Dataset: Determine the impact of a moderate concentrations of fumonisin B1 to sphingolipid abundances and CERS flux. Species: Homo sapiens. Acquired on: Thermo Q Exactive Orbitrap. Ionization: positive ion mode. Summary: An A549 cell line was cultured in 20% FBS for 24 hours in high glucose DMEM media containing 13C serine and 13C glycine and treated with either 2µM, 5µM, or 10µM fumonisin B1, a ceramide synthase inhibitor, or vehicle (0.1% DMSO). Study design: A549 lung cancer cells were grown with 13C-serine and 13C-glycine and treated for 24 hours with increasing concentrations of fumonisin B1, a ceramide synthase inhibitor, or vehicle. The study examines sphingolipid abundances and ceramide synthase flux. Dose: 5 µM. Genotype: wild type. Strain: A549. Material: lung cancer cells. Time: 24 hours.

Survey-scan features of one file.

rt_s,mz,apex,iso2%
91,444.674,1.8e5,-
91,526.875,7.1e5,-
91,582.837,4.1e5,-
91,436.801,3.9e5,-
91,274.792,2.7e5,-
91,700.751,2.4e5,-
91,620.745,2.3e5,-
91,640.795,2.0e5,-
91,414.754,1.7e5,-
91,472.712,1.7e5,-
91,306.907,1.5e5,-
92,360.871,9.4e5,-
92,362.868,8.6e5,-
92,584.834,5.0e5,-
92,270.797,4.1e5,-
92,282.862,3.8e5,-
92,642.792,3.6e5,-
92,412.757,2.8e5,-
92,434.804,2.8e5,-
92,494.760,2.6e5,-
92,354.798,2.5e5,-
92,594.703,2.1e5,-
92,410.760,1.9e5,-
92,352.801,1.8e5,-
92,496.757,1.6e5,-
92,247.954,1.6e5,-
92,442.875,1.2e6,-
92,304.910,9.7e5,-
92,502.830,7.0e5,-
92,504.827,3.2e5,-
92,562.786,2.8e5,-
92,438.798,2.1e5,-
92,702.748,1.9e5,-
92,726.792,1.8e5,-
92,287.939,1.6e5,-
92,660.763,1.5e5,-
92,652.662,1.4e5,-
93,296.839,2.9e5,-
93,309.948,2.4e5,-
93,452.903,2.0e5,-
93,241.068,1.9e5,-
93,678.703,1.7e5,-
93,318.887,4.3e5,-
93,378.842,3.5e5,-
93,446.869,3.3e5,-
93,376.845,3.2e5,-
93,232.936,2.1e5,-
93,644.789,2.0e5,-
93,470.715,1.8e5,-
93,578.760,1.8e5,-
93,380.840,1.5e5,-
94,302.913,1.4e6,-
94,236.884,7.0e5,-
94,500.833,5.6e5,-
94,230.938,5.2e5,-
94,668.834,1.6e5,-
94,524.878,7.1e5,-
94,320.884,2.9e5,-
94,576.763,2.3e5,-
94,658.766,2.0e5,-
94,574.766,1.5e5,-
95,384.916,1.8e6,64
95,608.878,4.8e5,-
95,724.795,2.7e5,-
95,586.830,2.2e5,-
95,520.802,1.8e5,-
95,462.843,1.7e5,-
95,466.919,1.8e6,-
95,245.957,5.6e5,-
95,542.849,3.4e5,-
95,518.805,3.0e5,-
95,470.913,2.0e5,-
95,370.900,1.6e5,-
96,460.846,5.0e5,-
96,606.881,4.8e5,-
96,458.849,4.4e5,-
96,712.929,4.1e5,-
96,343.955,1.7e5,-
96,740.770,1.5e5,-
96,328.954,6.8e5,-
96,600.808,3.2e5,-
96,746.843,1.8e5,-
96,251.989,1.6e5,-
97,238.881,5.0e5,-
97,666.837,3.6e5,-
97,688.884,3.1e5,-
97,624.852,2.8e5,-
97,622.855,2.7e5,-
97,706.855,1.8e5,-
97,331.002,1.6e5,-
97,602.805,1.4e5,-
97,468.916,1.1e6,-
97,402.887,4.5e5,-
97,664.840,2.4e5,-
97,516.808,2.3e5,-
97,598.810,2.0e5,-
97,389.041,1.8e5,-
97,403.910,1.8e5,-
97,388.910,1.8e5,-
97,610.875,1.6e5,-
98,548.922,1.1e6,59
98,400.890,5.9e5,-
98,540.852,3.3e5,-
98,714.925,2.3e5,-
98,528.872,2.2e5,-
98,425.958,1.7e5,-
98,722.798,1.6e5,-
99,482.893,6.7e5,-
99,564.896,4.9e5,-
99,690.881,3.2e5,-
99,566.893,3.0e5,-
99,491.967,2.8e5,-
99,401.913,1.8e5,-
99,391.951,1.4e5,-
99,262.925,1.6e6,-
99,630.926,6.3e5,-
99,276.902,5.5e5,-
99,484.890,4.8e5,-
99,648.896,2.6e5,-
99,748.840,1.9e5,-
99,467.923,1.6e5,-
100,394.945,3.1e5,-
100,246.095,2.1e5,-
100,682.811,2.0e5,-
100,221.042,2.0e5,-
100,296.066,1.2e6,-
100,409.964,3.0e5,-
100,367.999,2.5e5,-
100,287.993,2.4e5,-
100,296.009,1.9e5,-
100,704.858,1.8e5,-
101,424.934,1.1e6,34
101,342.931,6.5e5,-
101,333.992,3.3e5,-
101,355.047,3.1e5,-
101,646.900,3.1e5,-
101,344.928,2.7e5,-
101,316.028,1.9e5,-
101,655.973,1.5e5,-
101,492.961,8.5e5,-
101,632.922,4.6e5,-
102,572.967,1.7e6,-
102,574.964,5.2e5,-
102,736.973,4.9e5,34
102,450.002,3.1e5,-
102,278.899,2.1e5,-
102,410.957,1.1e6,-
102,506.938,8.5e5,36
102,299.009,6.1e5,-
102,261.931,1.9e5,-
102,728.903,1.7e5,-
102,463.016,1.4e5,-
103,679.014,1.3e6,-
103,434.008,1.1e6,-
103,598.015,4.6e5,-
103,582.996,4.3e5,-
103,694.988,2.9e5,-
103,558.951,2.2e5,-
103,258.069,1.7e5,-
103,500.993,6.8e5,-
103,476.948,3.1e5,-
103,656.967,2.7e5,-
103,440.908,1.7e5,-
104,654.970,9.0e5,-
104,362.095,7.2e5,-
104,340.072,5.3e5,-
104,670.944,3.6e5,-
104,225.035,1.9e5,-
104,530.982,1.4e6,-
104,310.040,1.1e6,-
104,285.996,7.5e5,-
104,612.985,6.6e5,-
104,474.047,4.8e5,-
104,264.014,3.8e5,-
104,573.970,2.2e5,-
104,556.050,1.8e5,-
105,228.037,8.9e5,-
105,588.941,5.2e5,36
105,516.966,1.6e5,-
105,286.970,4.5e5,-
105,435.009,2.1e5,-
105,664.999,2.1e5,-
105,532.006,1.9e5,-
105,444.099,1.4e5,-
106,418.989,1.0e6,-
106,326.056,1.9e5,-
106,392.044,5.5e5,-
106,464.953,2.4e5,-
106,434.963,2.3e5,-
106,327.084,2.0e5,-
107,382.950,3.0e5,-
107,311.110,1.8e5,-
107,546.956,1.6e5,-
107,336.986,7.2e5,-
107,531.003,1.9e5,-
107,353.006,1.5e5,-
108,300.946,5.2e5,-
108,270.957,4.5e5,-
108,449.982,2.2e5,-
108,241.105,1.9e5,-
108,225.110,1.8e5,-
108,296.119,1.6e5,-
108,313.126,1.6e5,-
108,292.960,2.4e5,-
108,352.960,2.1e5,-
108,449.000,1.8e5,-
108,312.093,1.6e5,-
108,301.970,1.5e5,-
109,369.131,3.8e5,-
110,226.988,4.1e5,-
110,295.115,1.1e6,-
110,311.089,1.1e6,-
110,299.089,4.5e5,-
110,325.105,3.1e5,-
110,321.131,2.1e5,-
110,242.962,1.7e5,-
110,344.985,1.5e5,-
111,283.115,7.0e5,-
111,307.115,1.7e5,-
111,285.074,1.6e5,-
111,269.099,2.8e5,-
111,225.073,2.4e5,-
112,309.131,4.3e5,-
112,244.011,1.5e5,-
112,353.157,4.1e5,-
112,281.079,1.9e5,-
113,283.094,2.8e5,-
113,297.074,1.5e5,-
113,267.121,6.4e5,-
113,371.147,1.9e5,-
114,290.160,4.2e5,-
114,341.157,3.9e5,-
114,355.173,2.6e5,-
114,281.100,2.5e5,-
114,337.126,1.8e5,-
115,271.115,3.5e5,-
115,357.131,4.0e5,-
115,639.155,2.3e5,-
116,265.105,4.6e5,-
116,281.136,2.9e5,-
116,313.162,2.9e5,-
116,307.094,2.3e5,-
116,345.131,2.1e5,-
116,327.121,2.1e5,-
116,287.089,2.0e5,-
116,255.063,2.0e5,-
116,309.110,2.0e5,-
116,285.110,1.9e5,-
116,353.100,1.6e5,-
116,251.089,1.5e5,-
116,300.876,1.4e5,-
116,279.120,8.8e5,-
116,295.094,6.4e5,-
116,297.131,5.1e5,-
116,277.105,4.5e5,-
116,313.105,4.1e5,-
116,293.079,2.9e5,-
116,327.141,1.7e5,-
116,337.105,1.4e5,-
117,253.105,6.4e5,-
117,291.120,3.5e5,-
117,272.149,1.9e5,-
117,351.142,1.7e5,-
117,283.151,1.7e5,-
118,355.116,2.2e5,-
118,262.982,1.7e5,-
119,269.135,5.2e5,-
119,249.110,2.4e5,-
119,301.105,2.0e5,-
119,292.176,1.6e5,-
121,329.157,2.5e5,-
125,293.136,3.1e5,-
125,269.078,2.1e5,-
125,261.110,1.4e5,-
125,274.165,4.6e5,-
125,337.162,4.2e5,-
125,242.917,3.8e5,-
125,251.125,3.4e5,-
125,285.131,3.4e5,-
125,237.110,3.1e5,-
125,617.173,2.9e5,-
125,341.100,2.0e5,-
126,239.089,6.5e5,-
126,353.136,2.7e5,-
129,327.178,2.5e5,-
129,365.157,1.5e5,-
129,615.167,2.1e5,-
129,297.110,1.5e5,-
129,273.167,1.5e5,-
129,265.141,1.5e5,-
130,248.149,1.5e5,-
134,311.126,1.7e5,-
134,359.147,1.7e5,-
134,339.178,1.4e5,-
136,263.126,2.2e5,-
139,323.147,6.8e5,-
139,295.152,5.5e5,-
139,339.121,5.0e5,-
139,341.136,2.1e5,-
139,258.170,1.8e5,-
139,335.147,1.7e5,-
142,381.189,3.4e5,-
142,325.162,3.4e5,-
142,343.173,2.4e5,-
142,397.163,1.5e5,-
143,220.935,2.2e5,-
143,309.090,1.4e5,-
148,318.191,6.2e5,-
149,369.189,1.7e5,-
162,311.147,5.0e5,-
162,348.202,2.5e5,-
164,397.184,2.1e5,-
176,392.228,3.3e5,-
181,304.176,1.9e5,-
181,299.147,1.8e5,-
185,339.142,3.8e5,-
185,355.116,2.9e5,-
199,237.029,3.7e5,-
202,334.186,9.7e5,-
203,302.196,4.5e5,-
205,307.152,1.6e5,-
212,327.142,2.3e5,-
213,343.116,1.4e5,-
219,276.181,1.6e5,-
223,315.159,2.8e5,-
223,255.159,1.9e5,-
223,322.186,1.6e5,-
230,341.157,3.3e5,-
230,388.233,1.9e5,-
230,357.131,1.7e5,-
231,385.184,2.0e5,-
234,376.233,4.9e5,-
234,381.189,1.7e5,-
239,336.202,1.3e6,-
239,331.191,6.9e5,-
240,358.223,2.2e5,-
240,313.180,1.9e5,-
245,318.191,1.5e6,-
248,380.228,3.0e5,-
248,283.191,2.1e5,-
254,351.178,1.6e5,-
255,346.223,7.9e5,-
255,316.176,1.8e5,-
255,383.205,1.5e5,-
256,271.191,4.2e5,-
256,288.217,2.1e5,-
258,285.170,1.8e5,-
260,420.260,5.8e5,-
260,320.207,3.5e5,-
261,425.215,2.3e5,-
262,285.206,2.0e5,-
262,311.185,5.0e5,-
262,374.218,2.6e5,-
265,394.244,4.9e5,-
265,506.297,2.6e5,-
265,364.233,2.2e5,-
265,399.199,2.2e5,-
265,269.175,1.8e5,-
266,290.196,2.4e5,-
266,462.270,2.0e5,-
266,341.196,2.0e5,-
266,374.254,1.9e5,-
266,494.296,1.8e5,-
266,267.159,1.7e5,-
266,404.228,1.7e5,-
267,325.201,2.5e5,-
267,253.180,2.1e5,-
270,332.207,2.8e5,-
271,448.255,5.6e5,-
271,422.239,1.9e5,-
272,295.191,4.4e5,-
274,436.255,7.0e5,-
274,418.244,4.8e5,-
274,416.265,3.8e5,-
274,367.173,3.6e5,-
274,345.191,1.4e5,-
275,339.217,1.5e5,-
275,383.147,1.4e5,-
277,448.291,1.7e5,-
277,344.243,2.2e5,-
277,446.275,1.7e5,-
277,488.286,1.4e5,-
278,441.210,1.9e5,-
279,255.196,4.6e5,-
279,490.301,2.4e5,-
279,287.185,1.7e5,-
279,410.239,1.5e5,-
280,615.405,9.8e5,-
280,237.185,2.7e5,-
281,434.275,3.2e5,-
281,282.204,2.2e5,-
282,390.249,3.7e5,-
282,228.196,3.6e5,-
282,378.249,2.8e5,-
282,257.175,2.4e5,-
282,369.227,1.7e5,-
282,271.154,1.7e5,-
282,362.254,1.5e5,-
285,452.249,8.9e5,-
285,341.232,3.8e5,-
